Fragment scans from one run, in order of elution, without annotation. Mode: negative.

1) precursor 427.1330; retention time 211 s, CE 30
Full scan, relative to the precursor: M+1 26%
59.014 17
72.995 26
98.025 21
126.056 100
201.024 44
217.002 21
227.136 25
284.986 24
383.007 27
383.236 66

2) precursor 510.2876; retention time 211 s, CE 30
148.001 83
149.009 25
199.133 50
199.145 21
217.132 22
218.100 37
403.196 20
418.245 31
436.254 100
447.216 64

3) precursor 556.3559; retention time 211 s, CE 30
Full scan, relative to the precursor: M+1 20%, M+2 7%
482.277 3
482.324 100

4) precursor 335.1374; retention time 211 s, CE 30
40.021 9
41.999 22
65.997 9
114.055 14
157.060 81
192.953 8
210.088 100
232.932 28
265.043 9
274.938 53

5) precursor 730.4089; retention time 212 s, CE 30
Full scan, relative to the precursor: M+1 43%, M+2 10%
316.178 1
383.232 1
419.110 1
430.244 2
670.309 1
700.396 8
700.434 1
712.415 1
712.426 1
730.414 100

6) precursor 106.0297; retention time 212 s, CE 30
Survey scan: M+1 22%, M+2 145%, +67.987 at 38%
59.997 100

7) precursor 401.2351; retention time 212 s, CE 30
59.015 22
88.041 14
201.122 21
248.970 24
258.972 15
313.995 11
314.973 11
340.994 28
357.211 100
371.224 52

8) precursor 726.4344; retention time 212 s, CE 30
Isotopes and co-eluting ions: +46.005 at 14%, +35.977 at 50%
682.418 100
726.435 85

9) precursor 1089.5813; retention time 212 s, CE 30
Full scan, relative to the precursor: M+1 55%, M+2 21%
1089.590 100
1089.646 27

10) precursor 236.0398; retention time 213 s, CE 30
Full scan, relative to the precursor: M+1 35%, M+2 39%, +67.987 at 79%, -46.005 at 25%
61.989 95
98.026 100

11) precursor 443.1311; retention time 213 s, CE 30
59.014 24
159.012 26
203.028 60
217.001 62
301.023 100

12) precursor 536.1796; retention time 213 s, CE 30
124.036 24
159.055 27
161.035 100

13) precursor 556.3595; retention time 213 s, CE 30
482.323 100

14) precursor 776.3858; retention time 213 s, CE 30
672.304 100
758.376 64
776.379 43

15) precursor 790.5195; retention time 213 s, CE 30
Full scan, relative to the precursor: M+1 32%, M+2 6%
790.516 100

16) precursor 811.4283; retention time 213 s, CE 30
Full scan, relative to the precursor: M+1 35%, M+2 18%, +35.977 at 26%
397.121 98
415.132 100

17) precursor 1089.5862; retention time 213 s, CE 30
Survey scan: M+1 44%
1089.583 100
1089.613 92

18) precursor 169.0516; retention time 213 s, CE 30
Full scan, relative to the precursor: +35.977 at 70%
41.003 26
72.995 87
96.955 100

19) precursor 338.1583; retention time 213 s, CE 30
59.016 8
248.978 100
248.991 25
259.958 45
260.124 23
301.989 12

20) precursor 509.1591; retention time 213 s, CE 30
148.007 100
448.911 2

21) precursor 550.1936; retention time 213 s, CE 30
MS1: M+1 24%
175.054 100
300.096 15

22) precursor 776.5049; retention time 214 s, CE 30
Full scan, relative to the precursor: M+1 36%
746.352 1
746.380 1
746.392 1
776.511 100

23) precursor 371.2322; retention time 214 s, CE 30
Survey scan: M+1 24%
59.016 88
88.041 63
130.087 100
157.133 85
159.083 68
222.937 60
223.936 81
225.027 61
248.967 64
327.237 73

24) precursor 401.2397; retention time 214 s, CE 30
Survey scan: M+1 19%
88.040 30
129.103 26
298.993 18
312.989 23
314.971 23
338.988 29
356.977 15
357.218 100
371.227 15
383.009 38

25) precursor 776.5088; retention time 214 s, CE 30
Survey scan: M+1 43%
241.011 1
776.508 100

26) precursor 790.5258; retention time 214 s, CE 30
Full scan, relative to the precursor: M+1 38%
241.013 10
628.452 26
776.483 12
776.508 100

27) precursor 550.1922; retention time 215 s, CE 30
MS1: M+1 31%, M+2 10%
175.054 100
300.102 4

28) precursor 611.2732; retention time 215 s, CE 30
61.988 11
473.002 100
484.975 10
490.880 31
503.013 21
504.031 31
530.817 53
567.261 88
567.356 44

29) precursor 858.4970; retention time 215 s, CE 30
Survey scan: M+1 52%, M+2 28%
776.466 3
776.504 100
798.429 3
798.462 47
798.486 90
858.510 53

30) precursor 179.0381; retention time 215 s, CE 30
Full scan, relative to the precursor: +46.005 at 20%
116.938 100

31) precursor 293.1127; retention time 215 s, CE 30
220.152 100

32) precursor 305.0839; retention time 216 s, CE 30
59.015 96
122.069 32
184.971 100

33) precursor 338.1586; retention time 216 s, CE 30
177.975 19
242.067 33
248.982 100

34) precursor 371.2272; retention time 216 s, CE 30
59.014 45
88.040 28
129.101 100
147.029 36

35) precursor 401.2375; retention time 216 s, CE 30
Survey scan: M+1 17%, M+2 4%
59.020 14
88.038 18
129.103 16
130.088 12
268.158 15
341.011 13
356.995 9
357.211 100

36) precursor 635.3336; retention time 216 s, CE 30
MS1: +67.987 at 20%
591.301 51
591.328 28
635.327 100

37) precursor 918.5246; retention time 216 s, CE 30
798.467 100
858.517 78

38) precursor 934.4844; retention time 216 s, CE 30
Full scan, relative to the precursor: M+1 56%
817.417 8
817.457 15
874.484 100

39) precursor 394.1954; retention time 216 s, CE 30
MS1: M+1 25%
163.042 20
169.098 20
180.066 100
186.123 69
200.145 22
205.987 24
249.163 35
275.094 25
306.178 20
350.128 52

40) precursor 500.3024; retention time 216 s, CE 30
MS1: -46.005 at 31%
172.109 10
216.144 5
217.007 6
300.190 3
399.273 4
456.265 8
456.278 31
456.295 15
470.292 15
500.304 100

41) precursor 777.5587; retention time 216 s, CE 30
775.037 100

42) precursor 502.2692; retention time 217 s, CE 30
127.054 14
130.089 11
217.004 18
360.019 28
502.267 100

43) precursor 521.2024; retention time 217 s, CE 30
189.065 25
491.201 100

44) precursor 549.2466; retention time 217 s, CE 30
486.922 38
549.247 100

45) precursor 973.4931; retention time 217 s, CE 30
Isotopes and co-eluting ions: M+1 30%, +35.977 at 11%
856.420 41
856.447 14
856.471 100
929.451 47
929.484 66
955.465 10
973.489 19

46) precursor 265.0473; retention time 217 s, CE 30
59.013 2
61.988 4
79.957 4
80.964 7
96.958 44
150.023 100
178.018 7
202.015 3
220.030 8
238.040 4

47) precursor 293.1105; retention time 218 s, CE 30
61.986 64
69.000 45
86.023 25
112.986 48
189.042 49
207.107 52
207.122 39
221.157 100
230.993 54
236.105 34

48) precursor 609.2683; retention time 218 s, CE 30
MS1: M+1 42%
89.025 2
481.242 6
485.275 8
549.218 3
549.256 100

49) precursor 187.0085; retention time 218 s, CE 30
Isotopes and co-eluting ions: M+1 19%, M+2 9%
45.001 67
59.013 100
59.018 62
97.012 99
99.029 20

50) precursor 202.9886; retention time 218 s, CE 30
59.014 100
60.017 2

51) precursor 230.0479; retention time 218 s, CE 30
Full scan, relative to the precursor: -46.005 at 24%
59.013 100

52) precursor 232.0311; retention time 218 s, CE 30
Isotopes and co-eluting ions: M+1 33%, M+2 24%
133.018 100
150.043 53

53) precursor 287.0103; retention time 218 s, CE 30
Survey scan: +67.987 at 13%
143.012 100

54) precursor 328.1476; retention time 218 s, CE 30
241.116 100

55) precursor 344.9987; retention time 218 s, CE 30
59.013 100
61.991 10
156.982 32
201.021 77
202.991 14
203.024 72

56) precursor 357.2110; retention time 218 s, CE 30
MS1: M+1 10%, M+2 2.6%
59.015 45
61.987 69
130.086 100
256.983 94

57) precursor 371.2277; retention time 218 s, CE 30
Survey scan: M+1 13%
59.012 14
61.989 6
88.041 13
129.098 4
152.073 13
371.227 100

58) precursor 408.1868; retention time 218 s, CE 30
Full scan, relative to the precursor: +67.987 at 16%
292.171 100

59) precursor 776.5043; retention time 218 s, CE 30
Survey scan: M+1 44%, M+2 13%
152.997 1
485.278 2
776.503 100

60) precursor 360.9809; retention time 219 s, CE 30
59.012 35
156.983 12
173.011 30
203.013 17
203.029 11
217.001 100
218.006 12
218.997 17
257.986 11
324.995 14

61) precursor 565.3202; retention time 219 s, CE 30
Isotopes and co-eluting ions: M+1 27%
78.962 4
152.994 27
153.104 2
356.983 3
400.905 4
437.264 100
437.297 8

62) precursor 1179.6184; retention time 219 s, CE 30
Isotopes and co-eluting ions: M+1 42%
843.405 6
861.413 7
1119.585 22
1119.613 100
1119.760 7

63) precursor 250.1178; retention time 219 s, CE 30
42.000 84
59.016 100
61.989 73
114.054 40
205.112 27
218.110 82

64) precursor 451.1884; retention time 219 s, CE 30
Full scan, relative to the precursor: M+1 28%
41.999 13
59.014 28
120.038 35
223.123 100
233.029 7
251.110 51
282.123 8
371.242 9
372.924 18
415.231 9

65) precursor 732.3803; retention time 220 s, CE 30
658.368 49
672.282 100
702.391 77

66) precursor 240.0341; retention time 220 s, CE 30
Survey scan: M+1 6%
42.003 19
59.014 70
60.017 39
61.989 100
71.012 34
81.957 33
152.017 13

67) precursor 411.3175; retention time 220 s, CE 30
59.015 17
131.082 100
173.094 39
227.135 45
254.178 24
290.910 17
332.924 18

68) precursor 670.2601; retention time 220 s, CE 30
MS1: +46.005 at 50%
152.045 1
295.986 35
610.239 17
626.409 8
668.133 5
670.259 100

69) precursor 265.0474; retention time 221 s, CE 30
79.957 3
80.964 5
96.960 14
150.022 100
164.039 2
174.022 2
202.011 2
220.025 8

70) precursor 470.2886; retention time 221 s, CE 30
182.095 100

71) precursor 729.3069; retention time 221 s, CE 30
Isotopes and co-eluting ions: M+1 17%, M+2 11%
355.017 19
355.034 16
613.249 45
625.234 21
625.263 21
647.312 96
647.334 4
669.268 4
669.293 75
729.308 100

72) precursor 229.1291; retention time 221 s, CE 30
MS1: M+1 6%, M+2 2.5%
42.000 48
112.999 31
223.273 22
223.934 66
225.288 44
225.953 22
227.079 89
227.239 100

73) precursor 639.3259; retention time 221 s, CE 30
549.268 40
549.293 100

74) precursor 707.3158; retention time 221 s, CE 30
490.229 4
585.274 3
603.277 100
603.349 7
647.323 51

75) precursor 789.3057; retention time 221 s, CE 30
355.011 7
355.025 7
613.256 15
625.229 9
625.246 12
669.283 46
715.237 13
729.276 23
729.314 100

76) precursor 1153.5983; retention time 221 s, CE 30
817.369 16
817.397 2
1093.546 8
1093.587 100

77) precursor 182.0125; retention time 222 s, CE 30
79.957 100
182.012 22

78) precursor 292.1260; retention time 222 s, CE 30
61.990 100

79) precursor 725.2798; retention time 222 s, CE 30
355.016 14
355.033 9
643.294 100
665.248 43
665.273 18
725.281 13

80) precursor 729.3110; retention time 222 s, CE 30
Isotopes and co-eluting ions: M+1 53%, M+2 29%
337.004 7
355.019 44
542.975 27
647.289 20
647.315 20
647.331 100
647.357 20
669.278 76
729.320 96

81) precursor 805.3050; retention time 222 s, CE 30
413.033 15
431.018 32
685.271 10
745.245 5
745.291 100

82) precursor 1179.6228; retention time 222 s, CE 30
1119.608 100

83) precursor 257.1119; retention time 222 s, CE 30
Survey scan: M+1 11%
59.014 74
84.045 47
94.030 100
94.039 12
112.033 27
114.970 41
115.022 28
132.982 67

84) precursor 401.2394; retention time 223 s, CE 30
59.013 23
88.040 39
129.105 22
208.132 29
256.201 32
339.028 36
341.000 46
357.207 56
371.231 100
401.237 30

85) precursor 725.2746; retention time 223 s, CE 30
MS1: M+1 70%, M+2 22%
337.010 29
355.025 30
609.225 17
643.247 9
643.276 38
643.299 76
665.252 100
665.292 7

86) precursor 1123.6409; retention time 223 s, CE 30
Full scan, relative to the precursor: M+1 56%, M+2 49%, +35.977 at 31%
795.413 6
869.382 10
1123.630 100

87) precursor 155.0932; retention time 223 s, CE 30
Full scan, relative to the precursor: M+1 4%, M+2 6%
59.014 100
76.968 4

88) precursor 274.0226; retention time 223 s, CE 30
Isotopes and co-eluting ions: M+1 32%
61.988 100
114.970 63
124.017 44
211.063 43

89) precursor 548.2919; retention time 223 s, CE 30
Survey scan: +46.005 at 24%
504.251 100

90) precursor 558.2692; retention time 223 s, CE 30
265.141 44
528.330 100
540.326 78

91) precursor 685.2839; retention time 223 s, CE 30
72.998 100

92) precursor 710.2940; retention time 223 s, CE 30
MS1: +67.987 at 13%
61.991 100

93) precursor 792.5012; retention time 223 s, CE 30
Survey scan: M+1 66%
792.510 100
792.540 3

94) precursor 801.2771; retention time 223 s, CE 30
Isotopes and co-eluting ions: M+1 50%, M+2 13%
431.030 14
741.197 100
741.264 55

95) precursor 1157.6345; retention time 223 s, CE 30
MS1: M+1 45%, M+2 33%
1097.615 100

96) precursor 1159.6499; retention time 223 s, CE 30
1099.590 12
1099.645 100

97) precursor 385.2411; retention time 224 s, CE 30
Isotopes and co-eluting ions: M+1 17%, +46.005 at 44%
59.014 30
130.083 11
131.081 100
284.240 74
385.245 19

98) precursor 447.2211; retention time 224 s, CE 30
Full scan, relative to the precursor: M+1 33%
200.106 100
257.128 23
417.209 87
447.227 60

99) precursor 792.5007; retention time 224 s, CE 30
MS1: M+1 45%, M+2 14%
792.506 100

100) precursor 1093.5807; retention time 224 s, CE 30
792.481 11
1093.565 19
1093.597 100

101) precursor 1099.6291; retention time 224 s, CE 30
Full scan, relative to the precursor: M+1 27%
1099.591 26
1099.646 100

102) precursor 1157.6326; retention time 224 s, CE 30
541.180 5
1095.622 10
1097.562 22
1097.612 98
1097.649 100

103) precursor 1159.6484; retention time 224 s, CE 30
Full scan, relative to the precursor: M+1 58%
797.391 4
1099.642 100
1099.694 13

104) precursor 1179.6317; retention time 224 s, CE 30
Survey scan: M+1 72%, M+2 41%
1099.927 9
1119.581 53
1119.617 100

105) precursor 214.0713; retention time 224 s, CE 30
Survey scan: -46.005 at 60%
61.990 100
114.970 46
151.024 43
159.890 29

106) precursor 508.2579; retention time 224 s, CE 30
152.994 7
375.234 31
436.284 72
464.282 100

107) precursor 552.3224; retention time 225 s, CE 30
78.959 3
152.996 32
431.973 3
437.267 7
447.283 3
465.296 100
508.294 2
552.328 12

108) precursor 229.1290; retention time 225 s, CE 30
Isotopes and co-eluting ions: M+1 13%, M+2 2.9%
41.997 14
61.988 100
79.958 10

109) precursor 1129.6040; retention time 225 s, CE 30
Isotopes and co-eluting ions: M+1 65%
813.414 14
1069.539 12
1069.590 100
1069.665 16
1129.591 21

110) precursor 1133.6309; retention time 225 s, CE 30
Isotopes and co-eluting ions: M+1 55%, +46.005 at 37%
797.389 2
817.373 4
1073.593 28
1073.629 100
1073.705 4

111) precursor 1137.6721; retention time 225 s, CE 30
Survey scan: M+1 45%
1074.616 7
1077.656 100
1077.767 3
1077.848 4

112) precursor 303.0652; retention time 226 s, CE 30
59.015 61
161.011 100
239.068 46

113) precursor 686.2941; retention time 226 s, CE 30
656.392 14
686.287 100

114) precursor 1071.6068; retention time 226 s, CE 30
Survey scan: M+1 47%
106.985 2
541.169 5
795.405 11
795.424 2
813.408 22
817.378 18
1071.599 100

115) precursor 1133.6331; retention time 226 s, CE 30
1071.600 3
1073.619 100

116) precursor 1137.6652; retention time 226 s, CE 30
1074.234 4
1076.623 2
1077.590 5
1077.662 100
1077.726 2

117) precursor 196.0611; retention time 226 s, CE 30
79.957 50
80.965 100

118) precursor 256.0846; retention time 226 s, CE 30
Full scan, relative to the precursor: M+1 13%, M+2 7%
59.014 81
78.985 3
79.957 7
80.965 31
96.962 2
136.989 8
182.048 100

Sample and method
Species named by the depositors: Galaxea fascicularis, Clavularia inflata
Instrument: ABI Sciex 6600 TripleTOF
Study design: Two symbiotic corals, the stony coral Galaxea fascicularis and the soft coral Clavularia inflata, were exposed to acute heat stress (33 °C for 72 h) or kept at 27 °C. Whole holobiont metabolomes were compared to identify lineage-specific thermal responses.
Method: HILIC, negative mode
Treatment: heat stress (33 °C)
Time: 72 h
Material: whole coral holobiont
Study: Lineage-Specific Thermal Tolerance Mechanisms in Stony and Soft Corals: Insights from Photophysiology and Metabolomics
